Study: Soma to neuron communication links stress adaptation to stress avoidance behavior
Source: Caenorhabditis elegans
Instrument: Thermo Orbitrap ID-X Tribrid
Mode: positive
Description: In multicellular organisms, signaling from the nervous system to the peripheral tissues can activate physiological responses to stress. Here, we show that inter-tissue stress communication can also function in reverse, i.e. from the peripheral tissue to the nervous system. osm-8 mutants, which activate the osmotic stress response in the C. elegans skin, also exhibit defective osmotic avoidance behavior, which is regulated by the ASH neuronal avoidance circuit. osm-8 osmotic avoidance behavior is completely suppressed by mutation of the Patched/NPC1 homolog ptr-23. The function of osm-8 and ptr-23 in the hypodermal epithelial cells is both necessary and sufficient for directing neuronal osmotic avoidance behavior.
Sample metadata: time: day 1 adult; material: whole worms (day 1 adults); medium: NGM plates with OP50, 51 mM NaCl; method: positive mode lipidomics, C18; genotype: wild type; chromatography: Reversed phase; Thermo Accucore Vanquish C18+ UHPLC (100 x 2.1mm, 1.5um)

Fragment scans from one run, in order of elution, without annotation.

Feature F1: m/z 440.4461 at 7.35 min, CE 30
189.863,0.853 194.865,0.924 208.842,1.000 266.991,0.908

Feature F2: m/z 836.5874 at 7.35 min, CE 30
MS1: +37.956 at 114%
132.976,0.021 138.949,0.031 184.073,1.000 241.822,0.024 566.067,0.026

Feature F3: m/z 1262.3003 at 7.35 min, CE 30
184.073,0.498 524.313,1.000 525.325,0.395 526.330,0.817 527.329,0.404
799.139,0.333 848.520,0.524

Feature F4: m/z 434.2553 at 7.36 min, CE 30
69.962,0.542 168.577,0.509 341.181,1.000

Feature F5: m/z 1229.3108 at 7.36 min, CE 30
184.073,1.000 190.173,0.134 435.733,0.110 502.511,0.126 526.335,0.118
667.465,0.136

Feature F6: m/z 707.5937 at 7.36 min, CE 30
102.875,0.184 281.208,0.198 368.354,0.636 619.054,0.257 707.595,1.000

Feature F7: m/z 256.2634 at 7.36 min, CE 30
91.068,0.159 111.044,0.188 145.895,0.198 256.263,1.000

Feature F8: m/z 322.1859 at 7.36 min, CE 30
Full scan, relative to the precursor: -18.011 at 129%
76.757,1.000 86.153,0.813 311.349,0.905

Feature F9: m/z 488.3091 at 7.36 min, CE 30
74.975,0.835 112.880,0.994 324.693,1.000

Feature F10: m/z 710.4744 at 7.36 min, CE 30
88.337,0.246 102.672,0.277 107.825,0.324 114.047,0.293 212.400,0.277
354.259,0.294 569.456,1.000

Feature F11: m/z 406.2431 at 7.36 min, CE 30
57.312,0.815 62.301,0.814 64.361,1.000 107.486,0.751 110.109,0.775
117.178,0.791 131.546,0.860 152.476,0.770 181.525,0.831 265.995,0.775

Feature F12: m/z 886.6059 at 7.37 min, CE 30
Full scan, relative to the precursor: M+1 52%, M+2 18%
184.073,1.000 828.555,0.048

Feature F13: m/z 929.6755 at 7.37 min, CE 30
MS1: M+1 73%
162.247,0.388 167.505,0.337 184.074,1.000 284.534,0.392 396.860,0.430
456.411,0.324

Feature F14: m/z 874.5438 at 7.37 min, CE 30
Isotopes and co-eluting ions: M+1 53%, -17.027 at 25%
184.074,1.000 280.788,0.356 313.276,0.629 403.807,0.300 597.493,0.778
597.924,0.300

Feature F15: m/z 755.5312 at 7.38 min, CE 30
86.097,0.045 125.000,0.022 184.073,1.000 185.077,0.306 186.078,0.242
187.081,0.029

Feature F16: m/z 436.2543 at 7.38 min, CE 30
68.992,0.340 91.985,0.407 144.110,0.409 149.024,1.000 266.813,0.331
331.732,0.383

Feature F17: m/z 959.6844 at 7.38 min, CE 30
146.538,0.087 156.252,0.080 172.254,0.078 184.073,1.000 256.429,0.091

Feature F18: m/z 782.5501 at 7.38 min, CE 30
93.081,0.071 184.073,1.000 185.077,0.266 186.079,0.271 276.938,0.070
313.176,0.068 364.272,0.074 434.195,0.074 597.499,0.075 641.498,0.079

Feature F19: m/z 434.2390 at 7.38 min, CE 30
53.952,0.873 84.037,1.000 87.091,0.881 109.064,0.771 142.019,0.936
169.085,0.958 184.836,0.819 284.884,0.958

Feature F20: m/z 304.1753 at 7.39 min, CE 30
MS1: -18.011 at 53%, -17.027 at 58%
80.508,0.778 93.671,0.849 100.642,0.861 143.063,1.000 228.761,0.980
257.834,0.896

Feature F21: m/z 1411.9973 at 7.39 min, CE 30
184.074,1.000 596.929,0.775 667.463,0.996

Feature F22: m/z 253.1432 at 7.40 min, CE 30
63.749,0.836 68.018,0.666 97.831,0.740 102.655,0.862 175.733,0.690
185.978,1.000 189.127,0.835

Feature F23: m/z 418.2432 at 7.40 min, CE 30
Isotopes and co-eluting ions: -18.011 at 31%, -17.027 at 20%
88.112,1.000 144.092,0.705 198.971,0.824 265.245,0.684

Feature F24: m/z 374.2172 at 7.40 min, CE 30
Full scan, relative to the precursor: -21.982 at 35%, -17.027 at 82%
52.671,1.000 187.369,0.785

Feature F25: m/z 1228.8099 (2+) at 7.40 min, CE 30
184.073,1.000 198.122,0.420 1578.964,0.459

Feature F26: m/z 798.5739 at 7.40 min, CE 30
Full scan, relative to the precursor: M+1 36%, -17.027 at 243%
184.073,1.000 185.077,0.046 274.952,0.037 280.893,0.032 740.524,0.037

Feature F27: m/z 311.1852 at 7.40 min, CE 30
69.070,0.723 96.574,0.687 102.844,0.648 109.101,1.000 167.517,0.708

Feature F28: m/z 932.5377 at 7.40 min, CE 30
146.982,0.502 184.074,0.486 208.809,0.223 505.083,0.233 588.724,0.245
667.473,1.000 791.463,0.247 850.540,0.302

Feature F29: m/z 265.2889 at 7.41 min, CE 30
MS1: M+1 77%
72.250,1.000 102.393,0.974 244.237,0.953

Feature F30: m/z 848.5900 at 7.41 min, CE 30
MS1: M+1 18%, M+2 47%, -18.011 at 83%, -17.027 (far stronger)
133.176,0.049 133.839,0.040 184.073,1.000 665.454,0.047

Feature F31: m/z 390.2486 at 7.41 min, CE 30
51.913,0.092 149.023,1.000 167.033,0.146 262.711,0.098

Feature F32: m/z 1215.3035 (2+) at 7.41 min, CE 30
177.997,0.242 184.074,1.000 217.783,0.248 300.742,0.224 318.818,0.204
1300.680,0.259

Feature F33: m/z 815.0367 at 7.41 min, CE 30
86.097,0.073 110.944,0.031 146.982,0.084 184.073,1.000 185.077,0.061
234.202,0.029 494.848,0.034 631.463,0.058 645.493,0.044

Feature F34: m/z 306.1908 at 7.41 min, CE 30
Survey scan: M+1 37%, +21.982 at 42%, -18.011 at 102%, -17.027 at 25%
50.007,1.000 113.884,0.910 155.116,0.804 162.019,0.972

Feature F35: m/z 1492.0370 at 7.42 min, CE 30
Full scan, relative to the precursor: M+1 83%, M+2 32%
184.073,1.000 185.077,0.062 740.522,0.028 741.525,0.025 752.524,0.023
753.526,0.025

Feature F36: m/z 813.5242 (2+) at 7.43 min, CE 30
184.073,1.000 185.076,0.080 211.124,0.038 349.156,0.040 629.457,0.147
630.459,0.523 754.449,0.179 813.532,0.205 860.900,0.042

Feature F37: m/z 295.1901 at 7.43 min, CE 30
63.609,0.844 83.234,0.839 84.377,0.879 191.179,1.000 274.019,0.762

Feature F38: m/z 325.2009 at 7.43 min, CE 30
75.090,0.868 90.019,0.942 123.080,0.949 139.140,1.000 145.833,0.898
169.087,0.885 190.001,0.856 254.321,0.844 277.969,0.867 290.284,0.955

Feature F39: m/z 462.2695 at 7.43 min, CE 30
88.112,1.000 121.099,0.743 258.995,0.655 304.206,0.701

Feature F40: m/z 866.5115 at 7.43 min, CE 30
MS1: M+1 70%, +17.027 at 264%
162.956,0.733 184.074,1.000 314.111,0.320 417.727,0.290

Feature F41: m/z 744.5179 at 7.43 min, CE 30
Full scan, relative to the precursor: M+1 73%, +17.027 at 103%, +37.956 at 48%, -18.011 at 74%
142.905,0.214 184.073,1.000 185.077,0.642 186.077,0.433 232.138,0.226
603.508,0.495

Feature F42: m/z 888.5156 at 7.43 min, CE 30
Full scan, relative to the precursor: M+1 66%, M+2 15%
119.085,0.961 129.055,0.071 133.065,0.191 184.073,1.000 185.076,0.095
263.126,0.166 279.122,0.210 363.173,0.146 419.236,0.073 755.787,0.073

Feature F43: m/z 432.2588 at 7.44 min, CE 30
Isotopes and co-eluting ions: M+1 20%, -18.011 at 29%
58.680,0.552 63.509,0.575 85.896,0.546 88.112,1.000 122.287,0.533
158.599,0.578 358.461,0.577 380.934,0.508

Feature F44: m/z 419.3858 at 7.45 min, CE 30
100.730,0.900 419.390,1.000

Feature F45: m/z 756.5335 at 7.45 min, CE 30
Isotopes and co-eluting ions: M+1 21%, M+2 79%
114.041,0.037 115.011,0.034 125.001,0.053 184.073,1.000 185.077,0.438
186.077,0.431 187.081,0.104 273.163,0.035

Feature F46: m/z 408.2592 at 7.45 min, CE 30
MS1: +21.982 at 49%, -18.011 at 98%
54.946,0.903 63.969,0.818 66.905,0.878 78.104,1.000 148.813,0.772
157.860,0.963 268.254,0.953 348.811,0.818

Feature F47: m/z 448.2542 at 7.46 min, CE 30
58.964,0.307 59.238,0.413 68.574,0.314 71.770,0.306 77.881,0.353
88.112,1.000 130.488,0.330 136.691,0.415 141.481,0.417 271.590,0.332

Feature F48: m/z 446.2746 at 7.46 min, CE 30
72.756,0.506 75.048,0.487 79.831,0.513 87.614,0.487 88.112,1.000
111.547,0.469

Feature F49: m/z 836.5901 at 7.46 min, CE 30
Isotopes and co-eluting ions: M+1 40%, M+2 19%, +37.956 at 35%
184.073,1.000

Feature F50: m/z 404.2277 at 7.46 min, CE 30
51.664,0.868 73.756,0.788 198.816,0.860 200.783,0.771 362.265,1.000

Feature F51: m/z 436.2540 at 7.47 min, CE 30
99.044,0.353 149.023,1.000 176.967,0.236 247.164,0.265 360.330,0.311

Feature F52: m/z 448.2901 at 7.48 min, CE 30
88.112,1.000 116.876,0.581 149.090,0.548 157.048,0.733 329.248,0.710

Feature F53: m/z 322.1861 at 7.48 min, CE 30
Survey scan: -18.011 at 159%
58.517,0.854 94.927,0.828 115.686,0.842 170.021,0.873 226.811,1.000

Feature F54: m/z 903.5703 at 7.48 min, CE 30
104.479,0.643 184.074,1.000 205.828,0.553 770.051,0.582

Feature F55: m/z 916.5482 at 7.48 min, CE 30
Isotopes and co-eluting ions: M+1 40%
119.085,1.000 184.074,0.347 263.129,0.228 279.123,0.292 465.014,0.212
646.819,0.208 704.257,0.223

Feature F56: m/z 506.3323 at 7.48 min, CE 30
76.106,0.850 84.119,0.986 131.191,1.000 146.463,0.919 292.274,0.957

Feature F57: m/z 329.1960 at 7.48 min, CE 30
84.082,0.800 236.970,0.945 270.186,1.000 270.711,0.803

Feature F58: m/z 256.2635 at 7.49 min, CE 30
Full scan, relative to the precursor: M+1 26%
53.418,0.156 54.645,0.170 111.044,0.233 150.672,0.217 256.264,1.000

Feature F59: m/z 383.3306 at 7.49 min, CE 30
68.442,0.278 79.354,0.233 84.621,0.259 90.390,0.255 92.552,0.240
103.385,0.235 125.332,0.295 134.642,0.238 383.330,1.000

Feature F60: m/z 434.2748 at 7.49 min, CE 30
58.571,0.921 75.305,0.969 147.224,0.878 256.010,0.954 339.431,1.000

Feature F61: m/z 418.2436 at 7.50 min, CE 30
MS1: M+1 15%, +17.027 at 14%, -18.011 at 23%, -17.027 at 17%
118.654,0.959 172.837,1.000 251.630,0.887

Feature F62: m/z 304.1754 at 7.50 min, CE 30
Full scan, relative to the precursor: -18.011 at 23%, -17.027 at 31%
58.783,0.740 71.455,0.824 91.504,1.000 135.661,0.822 153.148,0.885
165.488,0.801

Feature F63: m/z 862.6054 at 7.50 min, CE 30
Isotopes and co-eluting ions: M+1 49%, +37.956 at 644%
123.117,0.040 184.073,1.000 243.138,0.035 265.902,0.040 507.874,0.045
759.166,0.043

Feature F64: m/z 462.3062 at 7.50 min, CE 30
57.964,0.877 88.112,1.000 103.807,0.925 337.641,0.909

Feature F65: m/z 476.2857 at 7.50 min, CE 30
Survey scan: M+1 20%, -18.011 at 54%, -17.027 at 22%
71.004,0.986 149.031,0.806 219.841,0.849 295.129,1.000

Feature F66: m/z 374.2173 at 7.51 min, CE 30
52.301,0.874 61.497,1.000 84.192,0.842 112.595,0.804 115.862,0.795
120.782,0.914 177.449,0.881

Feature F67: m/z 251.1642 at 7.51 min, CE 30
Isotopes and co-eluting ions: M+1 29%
50.249,0.969 57.310,0.992 63.019,1.000 95.281,0.898 97.979,0.865

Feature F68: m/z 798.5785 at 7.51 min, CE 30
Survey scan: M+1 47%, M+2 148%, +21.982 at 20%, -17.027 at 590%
86.096,0.052 125.000,0.031 157.184,0.029 184.073,1.000 204.241,0.028
332.291,0.029 504.940,0.036

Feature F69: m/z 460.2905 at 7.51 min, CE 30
74.085,0.365 88.112,0.566 119.085,0.549 135.080,0.435 159.066,1.000
211.146,0.348 383.317,0.505 435.719,0.406

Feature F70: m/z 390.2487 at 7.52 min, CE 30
113.087,0.093 123.081,0.118 149.023,1.000 167.033,0.104 278.807,0.092

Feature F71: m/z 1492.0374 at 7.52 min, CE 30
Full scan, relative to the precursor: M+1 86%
159.487,0.031 165.513,0.036 184.073,1.000 252.616,0.036 286.495,0.033
740.525,0.058 752.524,0.046

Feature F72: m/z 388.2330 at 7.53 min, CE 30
71.553,0.372 88.112,1.000 162.569,0.457 310.762,0.503 317.985,0.406

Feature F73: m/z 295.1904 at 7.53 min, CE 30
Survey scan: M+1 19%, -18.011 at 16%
50.055,0.766 56.240,0.815 64.465,0.759 100.805,0.924 112.709,0.990
211.889,0.804 225.726,0.964 265.497,1.000

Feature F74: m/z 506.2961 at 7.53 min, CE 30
88.112,0.895 117.938,0.870 179.853,1.000 350.239,0.750 364.880,0.883
476.556,0.916

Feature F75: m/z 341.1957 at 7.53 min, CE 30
74.372,0.776 84.791,0.787 117.789,0.832 138.085,1.000

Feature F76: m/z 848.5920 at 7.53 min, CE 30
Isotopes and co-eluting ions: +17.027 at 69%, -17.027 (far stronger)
140.998,0.102 184.073,1.000 212.955,0.087 234.232,0.095

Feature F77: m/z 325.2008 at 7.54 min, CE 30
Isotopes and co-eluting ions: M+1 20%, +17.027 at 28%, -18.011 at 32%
53.145,0.889 87.993,1.000 231.490,0.999 268.465,0.868

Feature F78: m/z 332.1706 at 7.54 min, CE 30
52.032,0.908 70.023,1.000 87.887,0.792 115.939,0.807 148.837,0.836
179.078,0.799 206.823,0.854 236.014,0.807 280.157,0.806 330.008,0.919

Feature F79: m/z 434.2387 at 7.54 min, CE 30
52.292,0.500 62.042,0.479 88.112,1.000 95.154,0.523 96.147,0.434
201.684,0.491

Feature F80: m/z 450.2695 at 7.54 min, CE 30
58.208,0.763 61.865,0.810 68.222,0.816 88.112,1.000 94.207,0.639

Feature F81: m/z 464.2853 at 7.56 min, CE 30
56.640,0.960 67.886,0.859 78.509,0.898 97.506,0.878 246.063,1.000
377.249,0.900 407.575,0.886

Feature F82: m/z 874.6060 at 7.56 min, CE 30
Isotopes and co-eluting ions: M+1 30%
184.073,1.000 241.779,0.065 366.245,0.062 711.555,0.062

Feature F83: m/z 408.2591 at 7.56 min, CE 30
61.256,0.860 83.082,0.987 95.435,1.000 132.018,0.939 271.845,0.854

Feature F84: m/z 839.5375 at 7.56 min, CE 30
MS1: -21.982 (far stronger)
125.001,0.024 146.982,0.051 184.073,1.000 185.076,0.032 280.924,0.021
656.476,0.024 657.474,0.044

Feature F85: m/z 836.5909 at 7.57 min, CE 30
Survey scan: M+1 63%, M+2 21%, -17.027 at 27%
184.073,1.000 185.077,0.024 778.542,0.023

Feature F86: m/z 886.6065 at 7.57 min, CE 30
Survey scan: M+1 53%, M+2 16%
184.073,1.000 828.555,0.039

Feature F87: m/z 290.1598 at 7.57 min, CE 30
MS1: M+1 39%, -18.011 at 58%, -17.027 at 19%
64.656,0.455 83.920,0.378 84.298,0.398 169.086,1.000 174.026,0.401
211.746,0.455

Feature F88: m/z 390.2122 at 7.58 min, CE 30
71.086,0.194 149.023,1.000 232.894,0.159 253.887,0.171

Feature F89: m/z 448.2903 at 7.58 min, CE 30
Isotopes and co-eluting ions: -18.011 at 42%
88.112,1.000 108.540,0.583 147.753,0.603 238.233,0.574

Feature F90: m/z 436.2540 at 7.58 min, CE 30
97.065,0.623 115.870,0.510 149.023,1.000 155.038,0.526 190.859,0.462
298.732,0.471 334.071,0.528

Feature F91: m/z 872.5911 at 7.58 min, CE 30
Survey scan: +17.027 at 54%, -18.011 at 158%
184.074,1.000 353.179,0.401 460.450,0.379 645.485,0.441 825.791,0.485

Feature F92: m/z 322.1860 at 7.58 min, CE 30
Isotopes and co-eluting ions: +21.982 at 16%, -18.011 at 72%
70.390,0.903 87.527,1.000 244.369,0.987

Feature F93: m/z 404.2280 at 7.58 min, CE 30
88.112,0.860 152.032,1.000 217.843,0.847 219.968,0.913

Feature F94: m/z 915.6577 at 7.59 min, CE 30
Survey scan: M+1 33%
108.625,0.534 120.816,0.535 141.893,0.617 184.074,1.000 210.091,0.702
255.481,0.610 419.641,0.604

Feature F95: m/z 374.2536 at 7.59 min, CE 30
55.502,0.769 59.564,0.661 67.638,0.651 88.112,1.000 103.257,0.662
152.941,0.713 372.113,0.791

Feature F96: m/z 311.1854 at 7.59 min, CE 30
67.672,1.000

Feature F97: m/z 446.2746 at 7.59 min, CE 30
75.937,0.933 88.113,0.851 109.100,0.903 193.823,0.979 200.798,1.000
262.871,0.885

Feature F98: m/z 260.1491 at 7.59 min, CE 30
58.359,0.927 93.135,1.000

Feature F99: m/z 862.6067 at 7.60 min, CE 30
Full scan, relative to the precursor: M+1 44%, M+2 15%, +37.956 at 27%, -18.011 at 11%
184.073,1.000 350.378,0.080 422.150,0.064 561.220,0.072

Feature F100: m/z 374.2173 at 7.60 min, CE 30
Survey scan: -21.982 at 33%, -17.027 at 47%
50.836,0.772 62.762,0.839 77.706,0.775 106.449,0.872 135.963,0.904
147.083,1.000
